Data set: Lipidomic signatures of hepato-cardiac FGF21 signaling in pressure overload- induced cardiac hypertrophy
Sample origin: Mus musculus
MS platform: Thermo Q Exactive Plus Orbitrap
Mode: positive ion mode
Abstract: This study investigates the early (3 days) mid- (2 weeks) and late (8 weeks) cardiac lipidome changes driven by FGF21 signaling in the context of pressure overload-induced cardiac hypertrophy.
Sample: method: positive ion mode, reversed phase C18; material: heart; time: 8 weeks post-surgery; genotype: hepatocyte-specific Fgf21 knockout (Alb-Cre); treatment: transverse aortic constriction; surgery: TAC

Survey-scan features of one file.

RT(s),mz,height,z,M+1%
10,310.212,3.4e5,-,-
13,159.121,3.0e5,-,-
15,231.161,3.2e5,-,-
15,272.212,3.1e5,-,-
15,284.197,3.1e5,-,-
17,836.596,3.8e5,-,-
19,242.150,3.3e5,-,-
21,256.191,4.0e5,-,-
25,321.276,3.7e5,-,-
27,275.175,4.0e5,-,-
27,236.184,3.6e5,-,-
33,211.156,4.0e5,-,-
34,204.171,6.8e5,-,-
34,160.097,3.5e5,-,-
40,299.182,7.0e5,-,-
44,253.210,4.0e5,-,-
44,186.128,3.4e5,-,-
46,186.168,3.9e5,-,-
46,256.191,3.8e5,-,-
46,269.176,3.7e5,-,-
46,224.187,3.6e5,-,-
46,218.154,3.4e5,-,-
47,265.166,3.9e5,-,-
47,279.182,3.6e5,-,-
47,159.121,3.2e5,-,-
53,661.494,7.4e5,-,-
55,573.441,7.2e5,-,-
55,236.212,3.5e5,-,-
55,193.161,3.3e5,-,-
55,228.150,3.1e5,-,-
55,211.156,3.0e5,-,-
59,198.197,3.8e5,-,-
59,236.140,3.6e5,-,-
59,193.097,3.2e5,-,-
59,202.180,3.1e5,-,-
63,228.135,3.3e5,-,-
65,256.166,3.5e5,-,-
66,331.249,3.1e5,-,-
68,293.186,4.3e5,-,-
72,285.335,4.9e5,-,-
